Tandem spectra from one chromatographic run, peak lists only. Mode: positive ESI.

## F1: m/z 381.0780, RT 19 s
[
105.0343 ... 4,
116.0698 ... 13,
117.0662 ... 4,
136.0650 ... 6,
148.0583 ... 4,
176.0517 ... 4,
176.0677 ... 5,
184.1094 ... 4,
200.9756 ... 5,
205.0314 ... 5,
208.0297 ... 5,
219.0118 ... 4,
232.9757 ... 4,
238.0663 ... 4,
242.8974 ... 5,
364.0240 ... 5,
376.9887 ... 5,
381.0764 ... 100
]

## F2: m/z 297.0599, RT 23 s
[
85.0265 ... 10,
97.0279 ... 13,
105.0319 ... 100,
106.0378 ... 7,
116.0694 ... 11,
119.0349 ... 10,
139.0221 ... 7,
144.1030 ... 11,
158.9716 ... 10,
205.0287 ... 9,
210.9890 ... 13,
223.0148 ... 5,
249.0492 ... 9,
251.1789 ... 8,
255.0494 ... 10,
278.1247 ... 8,
284.9966 ... 8,
286.0206 ... 12
]

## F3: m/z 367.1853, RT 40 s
[
105.0342 ... 8,
112.0467 ... 7,
133.9496 ... 6,
147.9679 ... 6,
155.0822 ... 10,
157.0799 ... 7,
160.0739 ... 34,
161.0784 ... 7,
261.0642 ... 8,
267.9562 ... 7,
268.8992 ... 10,
299.0912 ... 10,
304.0371 ... 6,
322.1183 ... 13,
342.0574 ... 10,
356.0367 ... 7,
365.0967 ... 6,
367.1890 ... 100
]

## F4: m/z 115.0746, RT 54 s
[
97.0642 ... 17,
98.0674 ... 11,
113.0338 ... 10,
115.0729 ... 100
]

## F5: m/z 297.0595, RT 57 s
[
79.0594 ... 13,
99.9465 ... 15,
105.0330 ... 100,
128.9483 ... 9,
137.0958 ... 9,
145.0241 ... 11,
161.0500 ... 8,
163.0723 ... 8,
170.1479 ... 8,
177.0554 ... 14,
218.9798 ... 14,
233.1305 ... 9,
238.0622 ... 11,
248.9489 ... 9,
256.9826 ... 11,
273.0041 ... 12,
283.0281 ... 10,
297.0586 ... 13
]

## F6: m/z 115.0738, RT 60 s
[
74.9355 ... 7,
90.9466 ... 11,
97.0427 ... 5,
97.0659 ... 68,
98.0652 ... 8,
100.9417 ... 7,
108.9610 ... 9,
115.0756 ... 100
]

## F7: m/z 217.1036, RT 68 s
[
105.0336 ... 11,
106.0323 ... 3,
115.0677 ... 3,
116.9909 ... 5,
121.0857 ... 4,
143.0017 ... 5,
147.0442 ... 3,
152.1526 ... 4,
157.9639 ... 4,
173.0868 ... 4,
174.9906 ... 5,
189.1463 ... 4,
191.0679 ... 5,
194.9807 ... 5,
195.0533 ... 7,
217.1034 ... 100
]

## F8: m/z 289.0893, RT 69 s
[
116.9879 ... 7,
129.0973 ... 11,
144.9877 ... 11,
163.0293 ... 7,
173.1325 ... 8,
190.9638 ... 7,
203.0319 ... 7,
206.9802 ... 14,
207.0980 ... 7,
212.9536 ... 9,
233.0852 ... 12,
243.0380 ... 8,
252.0454 ... 7,
273.0098 ... 7,
276.9240 ... 7,
284.0632 ... 8,
285.0143 ... 13,
289.0876 ... 100
]

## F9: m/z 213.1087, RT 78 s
[
81.0288 ... 7,
125.9915 ... 10,
213.1102 ... 100
]

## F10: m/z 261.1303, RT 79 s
[
86.0970 ... 13,
91.0517 ... 6,
132.9538 ... 5,
133.0607 ... 4,
145.0281 ... 6,
147.9643 ... 5,
191.0188 ... 5,
203.0506 ... 8,
219.0179 ... 5,
261.1295 ... 100
]

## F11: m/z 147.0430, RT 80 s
[
97.0280 ... 9,
98.9693 ... 4,
113.9610 ... 11,
116.0029 ... 6,
119.0487 ... 10,
123.0423 ... 12,
131.9783 ... 6,
132.0450 ... 9,
134.0076 ... 6,
134.9746 ... 5,
135.0308 ... 12,
147.0419 ... 100
]

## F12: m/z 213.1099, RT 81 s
[
149.9286 ... 5,
182.0209 ... 10,
184.0473 ... 4,
195.1198 ... 5,
213.1099 ... 100
]

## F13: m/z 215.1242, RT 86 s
[
99.0775 ... 6,
156.0631 ... 6,
174.9897 ... 8,
181.9923 ... 12,
193.0011 ... 3,
215.1234 ... 100
]

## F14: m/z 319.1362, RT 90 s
[
171.0975 ... 8,
217.1224 ... 9,
232.9664 ... 7,
241.1449 ... 7,
261.1213 ... 9,
269.1324 ... 9,
309.2101 ... 6,
317.1155 ... 8,
319.1352 ... 100
]

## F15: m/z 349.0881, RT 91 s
[
105.0185 ... 7,
118.9175 ... 8,
119.0463 ... 6,
145.0305 ... 8,
145.0515 ... 8,
158.0588 ... 7,
177.0484 ... 7,
194.0321 ... 8,
204.0806 ... 10,
213.1013 ... 7,
241.0203 ... 6,
255.0521 ... 7,
259.9811 ... 8,
316.1005 ... 11,
347.1338 ... 5,
347.1862 ... 5,
349.0929 ... 100
]

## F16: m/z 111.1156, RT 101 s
[
83.0848 ... 11,
87.0010 ... 6,
88.9480 ... 6,
96.0100 ... 11,
111.1148 ... 100
]

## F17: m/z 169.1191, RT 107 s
[
109.0623 ... 9,
111.0819 ... 8,
112.0926 ... 11,
151.1080 ... 7,
153.0901 ... 12,
163.0148 ... 12,
169.1206 ... 100
]

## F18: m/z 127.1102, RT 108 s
[
82.0747 ... 9,
109.1027 ... 35,
109.1269 ... 10,
110.9715 ... 3,
111.1159 ... 11,
117.9407 ... 10,
127.1099 ... 100
]

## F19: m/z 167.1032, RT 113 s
[
109.1007 ... 5,
124.0855 ... 8,
125.9831 ... 10,
131.0855 ... 4,
137.0411 ... 5,
143.9968 ... 12,
149.0817 ... 5,
154.0543 ... 5,
157.0675 ... 5,
158.9959 ... 6,
167.1019 ... 100
]

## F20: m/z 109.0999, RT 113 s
[
99.0106 ... 8,
109.1006 ... 100
]

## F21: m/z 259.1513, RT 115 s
[
74.9513 ... 8,
113.0959 ... 13,
177.0520 ... 5,
181.0717 ... 14,
187.0762 ... 12,
209.1076 ... 17,
233.0617 ... 5,
233.0974 ... 17,
237.0534 ... 5,
242.1766 ... 8,
247.0665 ... 11,
259.1494 ... 100
]

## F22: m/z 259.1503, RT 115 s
[
111.1244 ... 13,
201.0751 ... 4,
202.0874 ... 8,
215.0510 ... 8,
238.0784 ... 10,
259.1523 ... 100
]

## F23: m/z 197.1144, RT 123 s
[
111.0405 ... 8,
128.0607 ... 12,
152.1118 ... 10,
168.0731 ... 11,
172.9736 ... 9,
173.9869 ... 9,
177.0047 ... 5,
197.1118 ... 100
]

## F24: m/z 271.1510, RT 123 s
[
112.9910 ... 3,
149.0113 ... 3,
175.1083 ... 3,
196.0536 ... 4,
211.0885 ... 2,
219.0862 ... 6,
232.0267 ... 3,
235.1281 ... 2,
237.0955 ... 2,
243.0945 ... 2,
246.8887 ... 3,
247.0763 ... 5,
249.0713 ... 2,
249.7802 ... 1,
264.9310 ... 4,
269.1398 ... 2,
271.1505 ... 100
]

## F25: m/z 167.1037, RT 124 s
[
84.9568 ... 14,
91.0513 ... 6,
113.0140 ... 11,
121.0986 ... 6,
131.0722 ... 7,
137.0969 ... 10,
150.0906 ... 12,
152.0421 ... 12,
167.1062 ... 100
]

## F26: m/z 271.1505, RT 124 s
[
116.0017 ... 5,
145.0105 ... 2,
166.0879 ... 3,
183.1014 ... 7,
247.0793 ... 9,
269.0968 ... 3,
269.1284 ... 4,
271.1517 ... 100
]

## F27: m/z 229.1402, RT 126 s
[
114.9914 ... 9,
145.0989 ... 5,
157.0531 ... 11,
173.0191 ... 7,
204.9716 ... 8,
212.0581 ... 14,
219.0918 ... 7,
229.1386 ... 100
]

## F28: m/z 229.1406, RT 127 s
[
84.9578 ... 4,
90.9458 ... 7,
122.0203 ... 9,
127.1144 ... 7,
176.9395 ... 5,
186.9579 ... 10,
227.1127 ... 6,
229.1405 ... 100
]

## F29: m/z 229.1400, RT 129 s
[
98.9833 ... 5,
110.0674 ... 5,
115.0756 ... 4,
120.0880 ... 5,
149.0561 ... 3,
161.0163 ... 5,
163.9702 ... 4,
173.0529 ... 5,
178.1304 ... 6,
180.0810 ... 7,
188.0316 ... 5,
188.1760 ... 4,
204.9694 ... 6,
211.1176 ... 4,
212.8344 ... 5,
213.1742 ... 4,
219.0857 ... 4,
229.1402 ... 100
]

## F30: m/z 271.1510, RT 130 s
[
83.0502 ... 3,
91.0486 ... 3,
105.0272 ... 4,
109.1056 ... 3,
116.9856 ... 4,
146.0731 ... 3,
170.9121 ... 3,
201.0814 ... 3,
201.1654 ... 4,
217.0689 ... 5,
229.0753 ... 3,
230.1099 ... 3,
247.0867 ... 6,
248.0859 ... 7,
249.1187 ... 6,
265.0928 ... 6,
269.1390 ... 3,
271.1503 ... 100
]

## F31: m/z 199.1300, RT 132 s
[
105.0397 ... 10,
107.0959 ... 13,
121.1005 ... 9,
130.9989 ... 19,
141.0843 ... 15,
143.1046 ... 9,
151.0950 ... 9,
151.1154 ... 11,
159.0341 ... 12,
162.0071 ... 12,
164.1117 ... 11,
173.0161 ... 16,
175.9924 ... 8,
177.0378 ... 9,
181.0393 ... 14,
181.1163 ... 14,
183.1285 ... 13,
199.1303 ... 100
]

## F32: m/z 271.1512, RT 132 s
[
84.9568 ... 2,
109.0976 ... 3,
126.0593 ... 2,
146.1021 ... 2,
173.0115 ... 2,
173.0466 ... 2,
173.0800 ... 3,
183.0712 ... 3,
197.1310 ... 2,
198.1107 ... 2,
229.0762 ... 4,
230.0735 ... 4,
233.0388 ... 2,
247.0826 ... 16,
248.0901 ... 3,
252.1216 ... 2,
260.9915 ... 4,
271.1512 ... 100
]

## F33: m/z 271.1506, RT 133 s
[
109.1019 ... 3,
123.0889 ... 4,
125.0311 ... 2,
136.0815 ... 2,
142.0084 ... 2,
144.9802 ... 2,
183.0633 ... 2,
184.9528 ... 2,
201.0831 ... 4,
219.0851 ... 2,
223.0763 ... 3,
227.2665 ... 2,
228.2518 ... 2,
247.0860 ... 9,
248.0885 ... 4,
262.1236 ... 2,
265.0936 ... 2,
271.1502 ... 100
]

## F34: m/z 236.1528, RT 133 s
[
112.9924 ... 4,
113.0562 ... 6,
136.0616 ... 7,
137.0215 ... 12,
145.0013 ... 6,
151.0262 ... 6,
161.1307 ... 5,
163.0836 ... 8,
164.0974 ... 29,
164.8451 ... 5,
173.1018 ... 100,
182.1077 ... 7,
183.0709 ... 5,
193.0750 ... 6,
201.0791 ... 5,
207.0255 ... 4,
217.1512 ... 5,
219.0897 ... 11
]

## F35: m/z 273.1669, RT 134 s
[
85.0653 ... 1,
113.0145 ... 1,
115.0051 ... 1,
134.0351 ... 1,
141.0658 ... 1,
163.0592 ... 1,
167.1044 ... 1,
178.9981 ... 1,
180.9872 ... 1,
231.0800 ... 1,
247.0739 ... 1,
256.0883 ... 1,
257.1718 ... 1,
265.1687 ... 1,
271.1523 ... 13,
273.1661 ... 100
]

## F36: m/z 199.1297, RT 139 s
[
105.0725 ... 11,
115.9802 ... 10,
128.9314 ... 15,
137.1328 ... 11,
141.0915 ... 12,
147.1161 ... 14,
151.1115 ... 8,
158.9609 ... 9,
163.1053 ... 15,
165.9920 ... 17,
169.1185 ... 15,
174.9741 ... 9,
177.9773 ... 12,
199.1309 ... 100
]

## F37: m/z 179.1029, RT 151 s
[
89.0590 ... 9,
123.0787 ... 9,
145.0279 ... 7,
162.0835 ... 6,
163.1386 ... 8,
166.9350 ... 4,
179.1012 ... 100
]

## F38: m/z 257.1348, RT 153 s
[
139.0727 ... 8,
158.9997 ... 11,
235.0718 ... 10,
239.0552 ... 7,
239.1814 ... 10,
257.1328 ... 100
]

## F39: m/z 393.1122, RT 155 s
[
127.0383 ... 19,
145.0221 ... 12,
147.9831 ... 9,
182.9946 ... 7,
241.0059 ... 5,
290.1050 ... 9,
302.1160 ... 5,
303.0472 ... 7,
307.1245 ... 10,
322.0518 ... 6,
323.0234 ... 6,
337.1608 ... 9,
347.1872 ... 5,
349.0890 ... 19,
349.1190 ... 7,
375.0939 ... 9,
391.2253 ... 34,
393.1153 ... 100
]

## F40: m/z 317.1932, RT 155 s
[
81.0724 ... 8,
149.0551 ... 13,
160.9889 ... 10,
237.1449 ... 10,
245.0397 ... 7,
247.0429 ... 6,
247.0989 ... 11,
257.1327 ... 7,
269.1340 ... 5,
271.0573 ... 5,
273.1175 ... 5,
315.1742 ... 4,
317.1914 ... 100
]

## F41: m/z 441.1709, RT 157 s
[
87.0985 ... 12,
89.0455 ... 8,
98.9755 ... 8,
128.0451 ... 8,
193.1376 ... 13,
219.1249 ... 14,
227.0137 ... 10,
228.0758 ... 8,
246.1552 ... 7,
288.0571 ... 8,
289.0501 ... 7,
291.1079 ... 9,
353.0835 ... 11,
360.0625 ... 8,
389.6580 ... 12,
395.1609 ... 8,
397.1862 ... 15,
441.1736 ... 100
]

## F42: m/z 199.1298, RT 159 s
[
123.1196 ... 14,
124.0886 ... 9,
131.9654 ... 7,
156.9693 ... 7,
169.1247 ... 10,
175.9838 ... 5,
181.1197 ... 12,
199.1296 ... 100
]

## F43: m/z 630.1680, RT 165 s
[
153.0160 ... 26,
177.0583 ... 17,
281.0651 ... 7,
301.0682 ... 14,
303.0844 ... 100,
304.0759 ... 9,
331.0950 ... 12,
344.0148 ... 13,
359.0420 ... 13,
377.0460 ... 11,
419.0646 ... 9,
449.1494 ... 19,
465.1351 ... 9,
475.1032 ... 14,
476.1141 ... 35,
477.1170 ... 8,
609.1848 ... 8,
630.1619 ... 16
]

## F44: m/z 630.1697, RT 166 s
[
129.0560 ... 9,
147.0616 ... 9,
153.0153 ... 21,
177.0549 ... 13,
219.0170 ... 8,
303.0844 ... 100,
304.0886 ... 25,
325.0669 ... 9,
345.0913 ... 7,
359.0475 ... 9,
377.0526 ... 12,
395.0625 ... 16,
401.0888 ... 6,
465.1380 ... 14,
476.1184 ... 29,
477.1107 ... 6,
483.1154 ... 7,
630.1781 ... 15
]

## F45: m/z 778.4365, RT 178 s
[
170.0611 ... 4,
226.9186 ... 5,
244.1117 ... 7,
245.0864 ... 4,
254.1584 ... 5,
297.1248 ... 4,
319.1496 ... 4,
334.1889 ... 8,
441.4384 ... 5,
514.1019 ... 5,
517.2575 ... 4,
520.2595 ... 5,
548.2979 ... 4,
637.3445 ... 5,
690.3961 ... 7,
750.4445 ... 9,
761.4329 ... 9,
778.4349 ... 100
]

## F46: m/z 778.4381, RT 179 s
[
107.0953 ... 8,
130.0610 ... 10,
177.0538 ... 16,
235.0997 ... 8,
237.1308 ... 16,
334.1929 ... 11,
351.2235 ... 8,
363.0955 ... 9,
476.8896 ... 9,
481.4235 ... 12,
493.2802 ... 7,
504.9898 ... 11,
524.7089 ... 7,
547.1343 ... 8,
556.0456 ... 9,
576.2045 ... 9,
774.2809 ... 8,
778.4341 ... 100
]

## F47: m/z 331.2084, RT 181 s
[
329.1925 ... 26,
331.2084 ... 100
]

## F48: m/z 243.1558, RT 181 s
[
109.0999 ... 7,
145.0321 ... 10,
166.9483 ... 6,
169.0474 ... 5,
225.1666 ... 6,
241.1377 ... 27,
243.1572 ... 100
]

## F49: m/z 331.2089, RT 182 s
[
329.1935 ... 30,
331.2090 ... 100
]

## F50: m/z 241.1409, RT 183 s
[
123.0776 ... 4,
137.0254 ... 3,
150.9546 ... 5,
177.9859 ... 2,
241.1388 ... 100
]

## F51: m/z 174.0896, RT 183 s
[
97.0967 ... 12,
112.9871 ... 11,
113.0817 ... 8,
116.0499 ... 11,
125.9656 ... 12,
133.0173 ... 13,
147.0314 ... 8,
153.0694 ... 13,
154.0745 ... 9,
155.1381 ... 9,
161.0863 ... 24,
174.0922 ... 100
]

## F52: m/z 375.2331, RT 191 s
[
157.0624 ... 10,
173.0023 ... 6,
173.0675 ... 8,
214.1096 ... 13,
256.0915 ... 9,
269.0148 ... 4,
283.0508 ... 9,
373.0834 ... 6,
373.2173 ... 20,
373.2529 ... 8,
375.2353 ... 100
]

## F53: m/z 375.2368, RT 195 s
[
176.9698 ... 35,
177.0336 ... 21,
178.0541 ... 25,
203.0887 ... 32,
214.0737 ... 35,
329.1914 ... 35,
364.9576 ... 26,
373.2214 ... 100
]

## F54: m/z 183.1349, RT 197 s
[
77.0045 ... 5,
88.9306 ... 8,
109.0602 ... 9,
115.0082 ... 6,
117.9507 ... 4,
117.9659 ... 6,
125.0934 ... 7,
131.9721 ... 7,
140.9523 ... 6,
141.9592 ... 8,
148.9488 ... 6,
155.9661 ... 4,
161.0578 ... 12,
165.0878 ... 5,
167.0591 ... 8,
181.1293 ... 10,
183.1351 ... 100
]

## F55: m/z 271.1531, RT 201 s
[
98.9688 ... 6,
121.1009 ... 11,
179.0002 ... 5,
192.9100 ... 7,
196.1239 ... 7,
200.0336 ... 7,
227.2083 ... 9,
233.0366 ... 8,
236.1825 ... 9,
250.0820 ... 10,
265.9516 ... 7,
266.0411 ... 7,
271.1519 ... 100
]

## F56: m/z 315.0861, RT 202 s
[
93.0619 ... 13,
105.0251 ... 15,
119.0441 ... 11,
136.0155 ... 9,
149.0617 ... 9,
163.0227 ... 8,
177.0605 ... 11,
197.0193 ... 18,
206.0944 ... 12,
209.0587 ... 9,
229.1161 ... 11,
257.0263 ... 11,
282.0467 ... 22,
285.0424 ... 17,
289.0326 ... 9,
300.0586 ... 18,
301.0729 ... 9,
315.0888 ... 100
]

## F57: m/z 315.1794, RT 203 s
[
101.0602 ... 6,
105.0301 ... 7,
106.0368 ... 7,
127.0232 ... 4,
145.0336 ... 6,
146.0301 ... 5,
149.0605 ... 7,
177.0605 ... 5,
185.1647 ... 5,
191.0597 ... 4,
204.1317 ... 4,
224.1506 ... 4,
242.0574 ... 6,
250.1006 ... 4,
264.0840 ... 5,
282.0535 ... 11,
313.2059 ... 6,
315.1788 ... 100
]

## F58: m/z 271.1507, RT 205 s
[
98.9743 ... 10,
143.0006 ... 8,
145.0242 ... 8,
147.0440 ... 12,
197.1214 ... 9,
213.0706 ... 13,
214.1091 ... 7,
215.0322 ... 5,
225.0407 ... 8,
232.0405 ... 10,
232.1106 ... 10,
269.1430 ... 16,
271.1472 ... 100
]

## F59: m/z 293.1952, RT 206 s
[
97.0612 ... 7,
101.0587 ... 100,
102.0641 ... 14,
139.0527 ... 7,
156.0351 ... 6,
165.1256 ... 7,
168.0358 ... 6,
170.0578 ... 8,
190.1302 ... 7,
193.1350 ... 10,
197.0100 ... 6,
201.1278 ... 7,
202.1103 ... 10,
205.0500 ... 10,
250.0945 ... 8,
266.0770 ... 6,
266.9908 ... 6,
285.1764 ... 6
]

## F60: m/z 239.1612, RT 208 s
[
113.0997 ... 8,
128.0715 ... 7,
181.1192 ... 6,
187.0987 ... 10,
187.1467 ... 10,
196.0911 ... 7,
221.1001 ... 7,
223.9962 ... 6,
239.1639 ... 100
]

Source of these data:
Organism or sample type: Citrus sinensis
Mass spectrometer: maXis 4G
Run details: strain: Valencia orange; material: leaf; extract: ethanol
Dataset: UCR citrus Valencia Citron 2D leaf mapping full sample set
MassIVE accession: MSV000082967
